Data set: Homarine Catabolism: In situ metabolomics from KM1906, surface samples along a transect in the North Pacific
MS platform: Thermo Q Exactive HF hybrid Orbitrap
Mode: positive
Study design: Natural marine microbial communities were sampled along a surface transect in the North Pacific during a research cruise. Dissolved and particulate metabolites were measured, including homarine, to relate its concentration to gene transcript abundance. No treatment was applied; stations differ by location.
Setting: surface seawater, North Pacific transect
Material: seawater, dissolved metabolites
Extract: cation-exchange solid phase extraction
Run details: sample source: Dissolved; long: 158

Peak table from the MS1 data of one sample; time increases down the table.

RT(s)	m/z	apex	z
268	269.958	3.1e4	-
268	258.170	2.4e4	-
269	112.040	1.1e5	-
269	235.108	7.3e4	-
269	181.122	2.2e4	-
269	318.300	2.0e4	-
269	206.056	1.9e4	-
269	65.027	1.9e4	-
269	153.077	1.9e4	-
269	537.167	1.9e4	-
269	112.112	1.6e4	-
270	99.056	9.3e4	-
270	230.056	2.2e4	-
270	125.096	2.0e4	-
271	405.135	4.3e4	-
271	384.157	2.7e4	-
271	147.081	2.6e4	-
271	243.207	1.9e4	-
271	234.040	1.9e4	-
272	173.043	3.1e4	-
272	256.060	2.0e4	-
272	302.306	1.8e4	-
272	218.045	1.7e4	-
273	216.077	1.7e4	-
273	469.938	1.5e4	-
274	273.089	8.8e4	-
274	98.024	3.2e4	-
274	84.058	2.5e4	-
274	198.149	2.0e4	-
274	126.128	1.8e4	-
274	275.278	1.6e4	-
274	116.050	1.6e4	-
275	218.073	3.1e4	-
275	227.291	1.9e4	-
275	153.091	1.7e4	-
275	460.270	1.6e4	-
275	126.075	1.5e4	-
276	218.212	2.0e4	-
276	183.169	2.0e4	-
276	167.082	1.9e4	-
276	97.992	1.6e4	-
277	188.006	1.6e4	-
278	382.877	2.2e4	-
279	198.055	2.7e4	-
279	75.094	2.0e4	-
279	288.113	1.9e4	-
279	243.077	1.6e4	-
280	474.894	3.3e4	-
280	111.081	1.6e4	-
280	264.160	1.5e4	-
281	242.056	2.2e4	-
281	151.112	2.0e4	-
282	140.071	5.2e4	-
282	97.051	2.9e4	-
282	246.134	2.6e4	-
282	244.061	1.9e4	-
282	115.076	1.8e4	-
282	183.102	1.7e4	-
282	212.033	1.7e4	-
282	227.201	1.6e4	-
282	124.076	1.6e4	-
283	200.128	4.6e4	-
283	243.207	1.8e4	-
283	139.112	1.6e4	-
284	164.054	7.6e4	-
284	225.135	2.1e4	-
284	73.065	2.0e4	-
286	273.976	2.8e4	-
286	316.285	2.2e4	-
286	96.290	2.2e4	-
286	104.037	1.7e4	-
286	141.091	1.7e4	-
287	89.060	1.9e4	-
287	122.024	1.6e4	-
288	145.040	7.1e4	-
288	186.009	2.5e4	-
288	148.039	2.2e4	-
288	371.327	1.9e4	-
288	268.155	1.8e4	-
289	146.081	6.4e4	-
289	211.108	3.0e4	-
289	192.066	2.9e4	-
289	169.122	2.4e4	-
289	180.102	2.1e4	-
289	165.139	1.9e4	-
289	141.983	1.9e4	-
289	109.065	1.7e4	-
289	366.373	1.6e4	-
290	136.062	8.1e4	-
290	212.074	7.8e4	-
290	120.056	5.9e4	-
290	86.097	5.2e4	-
290	122.060	2.7e4	-
290	209.013	2.5e4	-
290	137.107	2.4e4	-
290	178.061	2.3e4	-
290	217.069	2.0e4	-
290	493.328	1.9e4	-
290	240.233	1.8e4	-
290	156.991	1.7e4	-
